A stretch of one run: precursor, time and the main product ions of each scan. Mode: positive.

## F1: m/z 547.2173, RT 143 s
> 547.2183 (100)
> 451.1718 (76)
> 445.1832 (66)
> 545.1966 (66)
> 409.1649 (60)
> 469.1791 (53)
> 452.1780 (47)
> 191.0717 (44)
> 505.2149 (42)
> 381.1688 (41)
> 470.1919 (40)
> 241.0853 (37)
> 405.1701 (37)
> 413.1985 (37)
> 423.1805 (35)
> 391.1513 (35)
> 229.1236 (34)
> 257.1273 (34)
> 177.0603 (34)
> 263.1092 (33)
> 345.1511 (33)
> 395.1903 (33)
> 307.1717 (32)
> 169.1023 (30)
> 265.1247 (29)
> 183.0822 (29)
> 283.1038 (28)
> 335.1649 (28)
> 219.1192 (28)
> 399.1771 (28)
> 221.1111 (26)
> 183.1153 (26)
> 291.1033 (26)
> 185.1315 (26)
> 487.1697 (25)
> 415.1502 (24)

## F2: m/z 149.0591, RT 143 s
> 149.0592 (100)
> 105.0345 (9)
> 137.0294 (5)

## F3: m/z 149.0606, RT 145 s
> 149.0611 (100)
> 139.9752 (8)
> 88.0125 (7)
> 100.0206 (7)
> 105.0448 (6)
> 105.0703 (6)
> 112.0853 (4)

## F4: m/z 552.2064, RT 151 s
> 137.0611 (100)
> 325.1057 (54)
> 343.1211 (45)
> 373.1276 (43)
> 207.0664 (36)
> 355.1192 (33)
> 205.0511 (21)
> 293.0955 (21)
> 326.1105 (21)
> 251.0694 (20)
> 265.0928 (18)
> 307.0936 (17)
> 549.1855 (15)
> 374.1321 (14)
> 175.0367 (14)
> 387.0614 (14)
> 125.0614 (13)
> 161.0579 (13)
> 337.1110 (13)
> 177.0532 (13)
> 344.1220 (13)
> 277.0794 (11)
> 550.1694 (11)
> 526.9557 (11)
> 544.5095 (11)
> 549.2678 (11)
> 127.0342 (10)
> 193.0467 (9)
> 327.1668 (9)
> 151.0654 (9)
> 294.0864 (9)
> 178.0806 (8)
> 297.0314 (8)
> 340.1289 (8)
> 381.1163 (8)
> 173.0642 (8)

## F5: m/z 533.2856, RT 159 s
> 207.0649 (100)
> 533.2859 (73)
> 177.0554 (30)
> 175.0408 (25)
> 208.0649 (20)
> 369.1179 (16)
> 147.0434 (12)
> 121.1004 (8)
> 160.0771 (8)
> 145.0291 (6)
> 351.1085 (6)
> 192.0347 (6)
> 177.0252 (5)
> 229.0755 (5)
> 517.1875 (5)
> 161.0589 (5)
> 109.0290 (5)
> 178.0850 (5)
> 307.1032 (5)
> 370.1144 (5)
> 218.0705 (4)
> 187.0784 (4)
> 329.1128 (4)
> 238.1113 (4)
> 127.0364 (4)
> 259.0892 (4)
> 339.1263 (4)

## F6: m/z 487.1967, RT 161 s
> 487.1990 (100)
> 441.1951 (28)
> 289.1210 (26)
> 459.1992 (26)
> 145.0505 (25)
> 336.1270 (25)
> 485.2061 (25)
> 177.0510 (24)
> 259.0942 (23)
> 145.0283 (23)
> 295.1295 (21)
> 175.0774 (21)
> 335.1016 (20)
> 244.1022 (20)
> 291.1353 (19)
> 423.1882 (19)
> 196.0609 (17)
> 485.1202 (17)
> 253.1589 (17)
> 401.0914 (16)
> 183.0765 (15)
> 130.0386 (14)
> 425.1967 (14)
> 451.1746 (14)
> 175.0466 (14)
> 199.0699 (14)
> 345.1155 (14)
> 127.0453 (14)
> 227.1048 (14)
> 276.0877 (14)
> 158.9938 (13)
> 302.1272 (13)
> 391.1193 (13)
> 267.0150 (13)
> 334.0600 (13)
> 261.1307 (12)

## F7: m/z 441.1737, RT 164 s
> 441.1692 (100)
> 289.0551 (29)
> 397.1794 (13)
> 162.0294 (9)
> 240.1085 (9)
> 149.0934 (7)
> 154.1187 (7)
> 289.0146 (7)
> 211.0844 (7)
> 288.9940 (7)
> 120.0773 (6)
> 176.0438 (6)
> 395.1647 (6)
> 245.0393 (6)
> 264.0672 (6)
> 151.0348 (6)
> 245.0680 (5)
> 120.0576 (5)
> 134.0597 (5)
> 190.1607 (5)
> 199.1213 (5)
> 223.0959 (5)
> 287.0718 (5)
> 177.0518 (5)
> 262.0487 (5)
> 398.1851 (5)
> 319.1492 (5)
> 254.0971 (5)
> 327.1493 (5)
> 399.1891 (5)
> 178.1318 (4)
> 237.0966 (4)
> 137.1266 (4)
> 439.0716 (4)
> 187.1162 (4)
> 303.0427 (4)

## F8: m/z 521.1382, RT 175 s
> 207.0656 (100)
> 175.0390 (23)
> 337.1064 (12)
> 147.0410 (10)
> 208.0652 (9)
> 119.0483 (7)
> 170.0426 (7)
> 359.1160 (5)
> 325.1059 (5)
> 137.0589 (4)
> 305.0822 (4)

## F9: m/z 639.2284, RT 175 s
> 219.1019 (100)
> 237.1113 (13)
> 189.0914 (13)
> 220.1038 (9)
> 305.0851 (5)
> 203.1059 (5)
> 467.1489 (4)

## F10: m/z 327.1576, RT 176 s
> 327.1584 (100)
> 271.0981 (36)
> 217.0503 (27)
> 285.1094 (22)
> 272.1024 (20)
> 195.1425 (17)
> 297.1136 (17)
> 177.0562 (16)
> 259.0929 (16)
> 265.0922 (14)
> 304.9062 (14)
> 215.0658 (13)
> 241.0610 (12)
> 166.0097 (12)
> 243.0302 (11)
> 242.0551 (11)
> 201.0522 (10)
> 245.1387 (10)
> 183.0781 (10)
> 243.1060 (10)
> 309.1360 (10)
> 191.0237 (9)
> 196.1339 (9)
> 185.0572 (8)
> 203.0354 (8)
> 253.0539 (8)
> 253.0846 (8)
> 158.9986 (8)
> 271.0556 (8)
> 176.0110 (8)
> 189.0568 (8)
> 287.1188 (8)
> 325.1065 (8)
> 144.9766 (7)
> 156.0894 (7)
> 203.0751 (7)

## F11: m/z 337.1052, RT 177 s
> 337.1042 (100)
> 145.0297 (10)
> 177.0563 (8)
> 323.0383 (5)
> 182.0515 (5)
> 250.0811 (4)
> 99.0497 (4)
> 181.0823 (4)
> 298.0615 (4)
> 319.7100 (4)
> 255.0871 (4)
> 207.0637 (4)
> 178.0783 (4)
> 186.0033 (4)
> 289.0020 (4)
> 137.0554 (3)
> 174.1034 (3)
> 195.0658 (3)
> 329.0584 (3)
> 149.0605 (3)
> 242.0781 (3)
> 315.1509 (3)
> 90.0995 (3)
> 277.0829 (3)
> 298.1016 (3)
> 299.1555 (3)
> 273.0526 (3)
> 198.0863 (3)
> 247.0751 (3)
> 288.8999 (3)
> 223.0083 (3)
> 331.1675 (3)
> 93.0684 (3)
> 224.0707 (3)
> 217.1224 (2)
> 219.0744 (2)

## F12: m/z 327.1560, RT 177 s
> 327.1592 (100)
> 239.0701 (35)
> 271.0959 (25)
> 285.1154 (19)
> 297.1151 (17)
> 211.0761 (17)
> 167.0684 (14)
> 223.1111 (13)
> 163.0738 (13)
> 107.0826 (10)
> 268.0684 (10)
> 177.0534 (10)
> 163.1126 (9)
> 241.0491 (9)
> 149.0584 (8)
> 121.0614 (7)
> 228.0808 (7)
> 137.0641 (6)
> 195.0814 (6)
> 201.1124 (6)
> 205.1270 (6)
> 160.9889 (5)
> 209.0680 (5)
> 207.0592 (5)
> 213.0575 (5)
> 311.1099 (5)
> 93.0688 (5)
> 164.0742 (5)
> 276.9872 (5)
> 152.1164 (5)
> 225.0535 (5)
> 242.1435 (5)
> 254.0714 (5)
> 255.0663 (5)
> 280.0647 (5)
> 111.0817 (4)

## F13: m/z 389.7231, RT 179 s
> 389.7220 (100)
> 375.7252 (25)
> 340.2075 (14)
> 86.0962 (13)
> 159.0898 (10)
> 244.1098 (7)
> 298.1711 (7)
> 185.1047 (6)
> 130.0638 (6)
> 254.1598 (5)
> 376.2240 (5)
> 249.1486 (5)
> 170.0615 (5)
> 152.0805 (4)
> 258.0681 (4)
> 383.1774 (4)
> 354.7009 (4)
> 352.2210 (4)
> 340.7025 (4)
> 169.0960 (4)
> 381.2245 (3)
> 351.1789 (3)
> 284.1600 (3)
> 306.1572 (3)
> 354.1976 (3)
> 266.1409 (3)
> 153.0742 (3)
> 179.1144 (3)
> 272.1405 (3)
> 346.2090 (3)
> 347.2310 (3)
> 360.1017 (3)

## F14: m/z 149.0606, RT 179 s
> 149.0578 (100)
> 105.0328 (31)
> 146.0277 (29)
> 106.0375 (14)
> 105.0532 (12)
> 130.0070 (11)
> 120.0277 (10)
> 121.9566 (8)

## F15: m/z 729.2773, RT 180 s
> 339.1201 (100)
> 153.0560 (55)
> 369.1341 (46)
> 307.0951 (44)
> 167.0715 (36)
> 321.1057 (30)
> 341.1357 (29)
> 339.0828 (24)
> 209.0804 (23)
> 370.1367 (19)
> 191.0733 (15)
> 216.0811 (15)
> 729.2711 (14)
> 401.1251 (14)
> 353.1375 (13)
> 340.1337 (13)
> 235.0764 (13)
> 187.0784 (13)
> 193.1162 (12)
> 251.1175 (12)
> 203.0804 (12)
> 309.1220 (12)
> 351.1235 (12)
> 175.0400 (11)
> 266.0948 (11)
> 277.0980 (11)
> 371.1163 (11)
> 537.2098 (11)
> 219.0831 (11)
> 294.0912 (10)
> 342.1430 (10)
> 205.0627 (10)
> 371.1473 (10)
> 133.0636 (9)
> 203.1938 (9)
> 137.0586 (9)

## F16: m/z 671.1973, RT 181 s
> 355.1177 (100)
> 201.0540 (27)
> 177.0548 (25)
> 356.1230 (14)
> 305.0776 (13)
> 517.1646 (12)
> 145.0299 (10)
> 202.0585 (10)
> 175.0373 (9)
> 325.1072 (9)
> 290.0591 (9)
> 337.0985 (8)
> 179.0663 (7)
> 233.0610 (7)
> 295.0951 (7)
> 518.1701 (6)
> 162.0666 (6)
> 207.0666 (6)
> 161.0535 (6)
> 499.1594 (5)
> 500.1638 (5)
> 167.0714 (5)
> 325.0667 (5)
> 165.0541 (4)
> 306.0866 (4)
> 149.0556 (4)
> 234.0660 (4)
> 326.1188 (4)
> 180.0764 (4)
> 249.0921 (4)
> 205.0726 (4)

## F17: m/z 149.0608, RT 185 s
> 149.0592 (100)
> 105.0371 (19)
> 129.0446 (13)
> 122.0112 (10)
> 99.0066 (7)
> 126.9971 (7)
> 118.0406 (6)
> 131.9608 (6)
> 130.0111 (5)
> 126.9699 (5)

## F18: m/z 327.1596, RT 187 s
> 327.1574 (100)
> 271.0952 (33)
> 239.0787 (15)
> 177.0508 (12)
> 259.0932 (12)
> 255.0674 (11)
> 285.1143 (10)
> 254.0964 (10)
> 121.1035 (10)
> 240.0828 (9)
> 227.0703 (8)
> 283.0996 (8)
> 297.1058 (8)
> 304.0890 (8)
> 183.0800 (8)
> 133.0280 (7)
> 217.0502 (7)
> 211.0782 (7)
> 267.0665 (7)
> 273.0999 (6)
> 253.0868 (6)
> 267.0983 (6)
> 300.0933 (6)
> 85.0279 (6)
> 94.9202 (6)
> 117.0718 (6)
> 213.0720 (6)
> 215.0328 (6)
> 203.0526 (5)
> 229.0542 (5)
> 161.0249 (5)
> 161.1326 (5)
> 146.9973 (5)
> 161.0579 (5)
> 243.1043 (5)
> 272.1030 (5)

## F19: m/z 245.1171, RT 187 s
> 245.1156 (100)
> 189.0566 (40)
> 167.1103 (9)
> 131.0507 (8)
> 82.0260 (8)
> 229.1064 (8)
> 229.0820 (7)
> 221.0344 (7)
> 187.0116 (6)
> 174.9959 (6)
> 230.0907 (5)

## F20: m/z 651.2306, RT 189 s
> 347.0780 (100)
> 385.1307 (62)
> 137.0606 (51)
> 207.0680 (42)
> 648.1968 (39)
> 332.0500 (37)
> 337.1018 (28)
> 471.1595 (27)
> 177.0535 (24)
> 386.1379 (21)
> 325.1032 (19)
> 355.1189 (18)
> 347.0321 (18)
> 167.0690 (16)
> 648.2729 (13)
> 348.0816 (13)
> 201.0538 (12)
> 187.0617 (12)
> 472.1552 (12)
> 175.0415 (11)
> 187.1436 (10)
> 340.0876 (10)
> 145.0484 (10)
> 280.0845 (10)
> 331.2185 (10)
> 215.0728 (10)
> 370.1628 (10)
> 445.0783 (10)
> 171.1180 (9)
> 327.1169 (9)
> 376.0814 (9)
> 576.3581 (9)
> 238.0330 (9)
> 619.0285 (9)
> 267.1083 (8)
> 313.1064 (8)

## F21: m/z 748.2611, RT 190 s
> 209.0811 (100)
> 417.1571 (65)
> 191.0716 (44)
> 181.0498 (40)
> 418.1644 (31)
> 167.0699 (21)
> 192.0773 (17)
> 177.0564 (12)
> 149.0592 (12)
> 385.1274 (10)
> 193.0900 (10)
> 210.0851 (10)
> 367.1174 (10)
> 748.2635 (9)
> 263.0860 (8)
> 386.1353 (7)
> 224.0506 (7)
> 219.1086 (6)
> 165.0899 (6)
> 223.0401 (6)
> 235.0979 (5)
> 191.0473 (5)
> 285.1104 (5)
> 500.1480 (5)
> 131.0510 (5)
> 369.1271 (5)
> 152.0498 (4)
> 197.0884 (4)
> 296.0894 (4)
> 357.1335 (4)
> 619.1483 (4)
> 261.0684 (4)
> 627.8248 (4)
> 153.0913 (4)
> 305.0779 (4)
> 330.1092 (4)

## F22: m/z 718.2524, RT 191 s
> 209.0811 (100)
> 387.1424 (82)
> 191.0704 (60)
> 388.1494 (32)
> 151.0390 (24)
> 177.0552 (21)
> 137.0578 (17)
> 181.0486 (14)
> 210.0877 (13)
> 223.0429 (12)
> 131.0496 (10)
> 355.1193 (9)
> 192.0725 (8)
> 149.0573 (7)
> 417.1594 (7)
> 163.0791 (6)
> 357.1328 (6)
> 389.1474 (6)
> 181.0851 (6)
> 263.0921 (5)
> 337.1047 (5)
> 267.0994 (5)
> 330.0984 (5)

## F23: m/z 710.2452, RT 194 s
> 153.0544 (100)
> 468.1264 (87)
> 177.0549 (65)
> 500.1525 (51)
> 530.1686 (51)
> 355.1213 (33)
> 325.1052 (31)
> 385.1247 (28)
> 207.0686 (25)
> 353.1043 (24)
> 469.1441 (21)
> 531.1619 (21)
> 513.1602 (20)
> 293.0772 (19)
> 221.0826 (19)
> 337.1122 (19)
> 487.1632 (19)
> 307.1218 (18)
> 201.0443 (17)
> 367.1093 (17)
> 440.1263 (17)
> 205.0532 (16)
> 321.0775 (16)
> 501.1610 (16)
> 219.0816 (16)
> 146.0367 (16)
> 369.1257 (15)
> 535.1771 (15)
> 250.0651 (14)
> 369.1072 (14)
> 145.0661 (14)
> 512.1504 (14)
> 161.1341 (13)
> 253.1375 (13)
> 373.1292 (13)
> 593.1623 (13)

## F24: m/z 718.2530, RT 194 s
> 209.0814 (100)
> 387.1436 (72)
> 191.0703 (55)
> 388.1459 (27)
> 151.0395 (24)
> 177.0543 (22)
> 181.0484 (14)
> 223.0416 (11)
> 325.1072 (10)
> 355.1170 (10)
> 192.0738 (9)
> 210.0838 (9)
> 718.2607 (9)
> 131.0495 (8)
> 263.0922 (7)
> 137.0628 (7)
> 337.1077 (7)
> 357.1276 (6)
> 165.0506 (6)
> 167.0740 (6)
> 651.2101 (5)
> 147.0432 (5)
> 369.1365 (5)
> 471.1446 (5)
> 205.0483 (5)
> 223.0989 (4)
> 148.0498 (4)
> 195.0672 (4)
> 417.1544 (4)
> 312.1060 (4)

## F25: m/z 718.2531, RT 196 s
> 387.1441 (100)
> 209.0803 (89)
> 191.0694 (48)
> 151.0405 (42)
> 177.0542 (28)
> 325.1034 (21)
> 137.0601 (18)
> 388.1458 (18)
> 149.0604 (17)
> 223.0402 (15)
> 417.1524 (15)
> 329.1437 (10)
> 312.0932 (10)
> 210.0857 (9)
> 163.0788 (9)
> 167.0721 (9)
> 205.0521 (9)
> 138.0656 (9)
> 175.0406 (8)
> 355.1308 (8)
> 579.2281 (8)
> 567.2241 (7)
> 173.0571 (7)
> 716.1997 (7)
> 150.0677 (6)
> 207.0673 (6)
> 417.1184 (6)
> 203.0682 (6)
> 263.0947 (6)
> 181.0479 (6)
> 337.1102 (6)
> 372.0750 (5)
> 188.0867 (5)
> 224.0441 (5)
> 192.0663 (5)
> 161.0511 (5)

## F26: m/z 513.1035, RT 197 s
> 513.1025 (100)
> 177.0531 (67)
> 511.2152 (60)
> 337.0653 (30)
> 282.0909 (24)
> 127.0403 (19)
> 145.0305 (18)
> 472.1932 (18)
> 178.0590 (16)
> 408.1204 (15)
> 472.4644 (15)
> 355.1212 (15)
> 366.0426 (14)
> 467.2167 (14)
> 510.6782 (14)
> 265.0387 (14)
> 299.1647 (13)
> 348.1012 (13)
> 179.0704 (13)
> 469.2310 (13)
> 220.1068 (12)
> 147.1159 (12)
> 217.0466 (12)
> 252.1072 (12)
> 337.1018 (12)
> 357.1172 (12)
> 425.2137 (12)
> 426.2117 (11)
> 190.0641 (11)
> 351.0965 (11)
> 147.0448 (10)
> 162.0688 (10)
> 385.1065 (10)
> 115.0413 (10)
> 199.1522 (10)
> 256.0528 (10)

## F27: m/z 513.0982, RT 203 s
> 513.1002 (100)
> 337.0558 (59)
> 177.0559 (53)
> 199.0343 (30)
> 145.0292 (25)
> 338.0560 (18)
> 281.0767 (13)
> 339.0600 (13)
> 229.1270 (11)
> 311.1026 (10)
> 404.1017 (10)
> 415.0360 (10)
> 179.0637 (10)
> 109.0283 (9)
> 215.0253 (9)
> 163.0741 (8)
> 378.0871 (8)
> 510.1880 (8)
> 151.0416 (8)
> 349.1159 (8)
> 127.0361 (8)
> 248.1360 (8)
> 253.0398 (8)
> 147.0327 (8)
> 337.0180 (8)
> 92.9966 (7)
> 163.1463 (7)
> 178.0652 (7)
> 226.0533 (7)
> 348.1016 (7)
> 412.1168 (7)
> 180.0773 (7)
> 131.0751 (6)
> 158.1090 (6)
> 248.0588 (6)
> 277.0913 (6)

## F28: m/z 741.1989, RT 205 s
> 355.1182 (100)
> 337.1079 (79)
> 277.0865 (26)
> 356.1205 (22)
> 338.1061 (22)
> 305.0786 (19)
> 325.1017 (14)
> 213.0522 (14)
> 177.0566 (12)
> 290.0606 (10)
> 249.0977 (10)
> 137.0596 (10)
> 278.0989 (10)
> 175.0374 (9)
> 201.0508 (7)
> 369.1217 (7)
> 207.0654 (7)
> 202.0603 (7)
> 357.1292 (7)
> 234.0687 (6)
> 181.0524 (6)
> 660.2485 (6)
> 425.1286 (6)
> 546.9006 (6)
> 187.0399 (6)
> 739.1630 (6)
> 322.0815 (6)
> 161.0475 (5)
> 415.1475 (5)
> 551.1894 (5)
> 235.0756 (5)
> 738.2336 (5)
> 141.1022 (5)
> 304.0702 (5)
> 272.9997 (5)
> 279.0997 (4)

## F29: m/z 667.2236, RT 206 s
> 401.1220 (100)
> 563.1752 (45)
> 205.0514 (43)
> 207.0663 (42)
> 402.1274 (26)
> 151.0405 (25)
> 383.1134 (19)
> 369.0935 (18)
> 177.0546 (15)
> 361.0950 (15)
> 223.0612 (15)
> 387.1421 (11)
> 471.1478 (11)
> 175.0404 (11)
> 195.0642 (11)
> 564.1817 (10)
> 337.1048 (8)
> 191.0720 (8)
> 149.0630 (8)
> 211.0976 (7)
> 370.0956 (7)
> 167.0729 (7)
> 403.1232 (6)
> 367.0959 (6)
> 545.1567 (6)
> 565.1910 (6)
> 191.0337 (6)
> 353.0989 (6)
> 233.0870 (5)
> 362.0957 (5)
> 155.0711 (5)
> 147.0444 (5)
> 325.1164 (5)
> 119.0467 (4)
> 527.1521 (4)
> 176.0452 (4)

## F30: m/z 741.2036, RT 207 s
> 355.1184 (100)
> 337.1100 (80)
> 137.0605 (41)
> 305.0842 (36)
> 177.0556 (33)
> 583.2095 (32)
> 201.0532 (30)
> 387.1455 (30)
> 322.0871 (27)
> 290.0583 (23)
> 127.0458 (21)
> 311.0762 (19)
> 739.1743 (19)
> 385.1301 (19)
> 167.0647 (18)
> 278.1081 (18)
> 277.0907 (18)
> 205.0851 (17)
> 338.1073 (17)
> 365.1344 (16)
> 403.0597 (14)
> 721.1080 (14)
> 85.0292 (14)
> 173.0639 (14)
> 181.0564 (14)
> 342.1299 (14)
> 233.0829 (14)
> 207.0655 (13)
> 713.2296 (13)
> 355.0735 (13)
> 738.2592 (13)
> 145.0304 (12)
> 147.0394 (12)
> 191.0466 (12)
> 295.0972 (12)
> 325.0936 (12)

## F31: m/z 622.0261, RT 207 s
> 622.0270 (100)
> 355.1083 (15)
> 337.1078 (14)
> 326.1075 (11)
> 587.3255 (10)
> 207.0655 (10)
> 365.1620 (10)
> 247.9295 (9)
> 589.0804 (9)
> 393.9734 (9)
> 347.0820 (9)
> 325.1045 (8)
> 381.1913 (8)
> 619.2850 (8)
> 355.0766 (8)
> 463.0926 (8)
> 309.9591 (8)
> 229.0843 (7)
> 283.1673 (7)
> 318.0755 (7)
> 246.9232 (7)
> 262.9432 (7)
> 274.9366 (7)
> 307.9533 (7)
> 453.1542 (7)
> 475.9206 (7)
> 538.1541 (7)
> 539.8948 (7)
> 183.1275 (7)
> 379.1590 (7)
> 565.1147 (7)
> 573.5776 (7)
> 151.0327 (6)
> 164.0785 (6)
> 269.9993 (6)
> 303.0805 (6)

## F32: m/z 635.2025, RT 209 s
> 635.1997 (100)
> 485.1791 (40)
> 589.1985 (32)
> 617.2107 (29)
> 104.0701 (27)
> 337.1009 (22)
> 355.1223 (21)
> 411.1230 (19)
> 467.1714 (19)
> 371.1487 (18)
> 449.1678 (18)
> 407.1549 (16)
> 325.1038 (16)
> 327.1613 (15)
> 503.2105 (15)
> 527.1971 (14)
> 389.1654 (12)
> 515.2319 (12)
> 366.1049 (12)
> 633.1605 (12)
> 437.1597 (12)
> 543.1525 (12)
> 464.2177 (12)
> 615.1735 (12)
> 617.1618 (12)
> 277.0941 (11)
> 331.0761 (11)
> 377.1457 (11)
> 439.1771 (11)
> 199.0270 (10)
> 511.1703 (10)
> 590.2007 (10)
> 352.1412 (10)
> 486.1841 (10)
> 563.1652 (10)
> 273.0701 (9)

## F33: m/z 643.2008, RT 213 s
> 643.1913 (100)
> 557.1631 (69)
> 539.1480 (31)
> 558.1635 (20)
> 177.0544 (19)
> 337.1125 (17)
> 485.1909 (17)
> 535.4695 (13)
> 369.1310 (12)
> 159.0462 (12)
> 97.0286 (12)
> 265.0866 (12)
> 371.1516 (11)
> 341.0916 (11)
> 397.1752 (11)
> 529.0323 (11)
> 207.0645 (10)
> 601.2274 (10)
> 123.0568 (10)
> 341.2068 (10)
> 310.1086 (9)
> 158.0669 (9)
> 325.1052 (9)
> 356.1193 (9)
> 375.0826 (9)
> 527.1488 (9)
> 557.5080 (9)
> 201.0542 (9)
> 207.1172 (9)
> 283.0361 (9)
> 324.9294 (9)
> 150.0266 (8)
> 167.0733 (8)
> 412.1964 (8)
> 561.1730 (8)
> 605.3159 (8)

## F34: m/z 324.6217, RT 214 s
> 259.0993 (100)
> 285.1046 (59)
> 271.1024 (54)
> 297.1148 (51)
> 305.1414 (46)
> 239.0678 (41)
> 250.0896 (36)
> 256.0760 (36)
> 212.0895 (35)
> 141.0726 (34)
> 289.0706 (34)
> 177.0602 (32)
> 187.0381 (31)
> 190.0018 (31)
> 207.0750 (31)
> 218.9727 (30)
> 299.0847 (30)
> 286.2902 (28)
> 294.0796 (28)
> 314.0081 (28)
> 316.9175 (28)
> 253.0878 (27)
> 282.0713 (27)
> 279.0580 (26)
> 298.1223 (26)
> 180.0066 (24)
> 308.0926 (24)
> 193.0804 (23)
> 202.0187 (23)
> 281.1139 (23)
> 306.1414 (23)
> 169.0977 (22)
> 278.0561 (22)
> 307.1010 (22)
> 318.9226 (22)
> 181.1208 (20)

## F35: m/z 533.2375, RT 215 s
> 533.2394 (100)
> 367.1872 (32)
> 207.0649 (29)
> 411.2137 (27)
> 455.2075 (22)
> 437.1962 (22)
> 515.2264 (20)
> 473.2232 (18)
> 369.2035 (18)
> 393.2170 (16)
> 161.0559 (15)
> 365.1020 (13)
> 147.0445 (13)
> 177.0565 (12)
> 413.1930 (11)
> 288.0914 (11)
> 177.1285 (11)
> 205.0501 (10)
> 487.2291 (10)
> 431.2123 (10)
> 199.0761 (9)
> 315.1706 (9)
> 372.1149 (9)
> 255.1404 (9)
> 321.1757 (9)
> 133.0651 (8)
> 249.1228 (8)
> 395.1764 (8)
> 197.0989 (8)
> 211.0827 (8)
> 516.2258 (8)
> 181.0929 (8)
> 189.0901 (8)
> 264.1088 (8)
> 265.1260 (8)
> 307.2833 (8)

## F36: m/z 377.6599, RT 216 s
> 377.6581 (100)
> 368.6519 (12)
> 353.6534 (10)
> 369.1535 (8)
> 339.6521 (7)
> 345.1531 (5)
> 320.1277 (4)
> 252.0899 (4)
> 345.6550 (4)
> 227.0682 (4)
> 194.0726 (4)
> 286.1266 (4)
> 193.0871 (3)
> 197.0813 (3)
> 262.0941 (3)
> 286.8102 (3)
> 191.0631 (3)
> 243.0294 (3)
> 228.0728 (3)
> 319.0772 (3)
> 272.0979 (3)
> 322.1500 (3)
> 121.1215 (3)
> 256.0788 (3)
> 313.1467 (3)
> 355.0160 (3)
> 219.0451 (2)
> 233.0920 (2)
> 332.1523 (2)
> 369.6804 (2)
> 168.9725 (2)
> 177.1135 (2)
> 220.0076 (2)
> 246.1118 (2)
> 316.1524 (2)
> 334.1396 (2)

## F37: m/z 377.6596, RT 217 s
> 377.6581 (100)
> 368.6550 (15)
> 359.6513 (13)
> 362.6623 (7)
> 327.7701 (6)
> 369.1617 (5)
> 369.6686 (4)
> 157.8967 (4)
> 210.0771 (4)
> 276.8383 (4)
> 250.1012 (4)
> 223.0822 (3)
> 346.1458 (3)
> 313.1425 (3)
> 245.0976 (3)
> 354.1572 (3)
> 115.0545 (3)
> 226.1003 (3)
> 235.1099 (3)
> 267.1253 (3)
> 183.0827 (3)
> 237.0824 (3)
> 241.1080 (3)
> 292.1336 (3)
> 330.6522 (3)
> 193.8351 (3)
> 287.0781 (3)
> 338.6560 (3)
> 204.0611 (3)
> 288.1050 (3)
> 339.6674 (3)

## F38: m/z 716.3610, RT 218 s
> 716.3637 (100)
> 698.3616 (26)
> 369.1788 (25)
> 335.0914 (14)
> 454.2691 (14)
> 714.3736 (13)
> 254.1164 (13)
> 464.2529 (12)
> 401.1232 (10)
> 699.3499 (10)
> 680.3282 (10)
> 341.1806 (9)
> 437.2284 (8)
> 681.3362 (8)
> 411.1799 (8)
> 377.1237 (8)
> 177.0476 (7)
> 245.0856 (7)
> 402.1270 (7)
> 670.3766 (7)
> 383.1153 (7)
> 195.0687 (7)
> 629.3405 (7)
> 147.0462 (6)
> 345.0889 (6)
> 385.1251 (6)
> 387.2118 (6)
> 551.0137 (6)
> 264.1328 (6)
> 603.6954 (6)
> 119.0518 (6)
> 256.1782 (6)
> 569.2969 (6)
> 633.2798 (6)
> 212.0979 (6)
> 439.3786 (6)

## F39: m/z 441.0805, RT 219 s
> 441.0783 (100)
> 105.0344 (10)
> 189.0498 (5)
> 339.1699 (5)
> 317.0888 (4)
> 187.0791 (4)
> 315.1357 (4)
> 291.0468 (4)
> 221.0187 (3)
> 423.0756 (3)
> 172.1917 (3)
> 361.0746 (3)
> 291.1445 (3)
> 203.0831 (2)
> 304.0972 (2)
> 181.1062 (2)
> 211.1117 (2)
> 241.1590 (2)
> 328.9940 (2)
> 203.0005 (2)
> 228.0973 (2)
> 243.1762 (2)
> 248.8935 (2)
> 359.0591 (2)
> 131.0611 (2)
> 219.0499 (2)
> 319.0524 (2)
> 323.0302 (2)
> 337.1076 (2)
> 382.1348 (2)
> 196.0901 (2)
> 199.1464 (2)
> 321.0662 (2)
> 439.3500 (2)
> 173.0874 (2)
> 315.1055 (2)

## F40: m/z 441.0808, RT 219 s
> 441.0775 (100)
> 137.0599 (10)
> 283.0357 (8)
> 109.1451 (8)
> 179.0798 (8)
> 419.1232 (8)
> 317.1026 (7)
> 109.0266 (7)
> 119.0542 (7)
> 202.0696 (7)
> 180.2255 (7)
> 213.0474 (7)
> 404.3269 (7)
> 177.1120 (6)
> 406.3244 (6)
> 144.9881 (6)
> 182.0813 (6)
> 159.0134 (6)
> 209.1159 (6)
> 267.1416 (6)
> 291.0306 (6)
> 365.6612 (6)
> 175.0409 (6)
> 314.2391 (5)
> 430.9715 (5)
> 86.0963 (5)
> 151.0773 (5)
> 173.1316 (5)
> 191.0283 (5)
> 428.0966 (5)
> 340.9624 (5)
> 405.3260 (5)
> 178.0250 (5)
> 145.0238 (4)
> 163.0361 (4)
> 422.3705 (4)

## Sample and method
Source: Citrus sinensis
MS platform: maXis 4G
Preparation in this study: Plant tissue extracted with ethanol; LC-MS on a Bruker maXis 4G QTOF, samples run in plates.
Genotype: rootstock: Swingle
Health: Unclassified
Material: Budwood
Hlb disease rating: 2
Strain: Valencia
Title: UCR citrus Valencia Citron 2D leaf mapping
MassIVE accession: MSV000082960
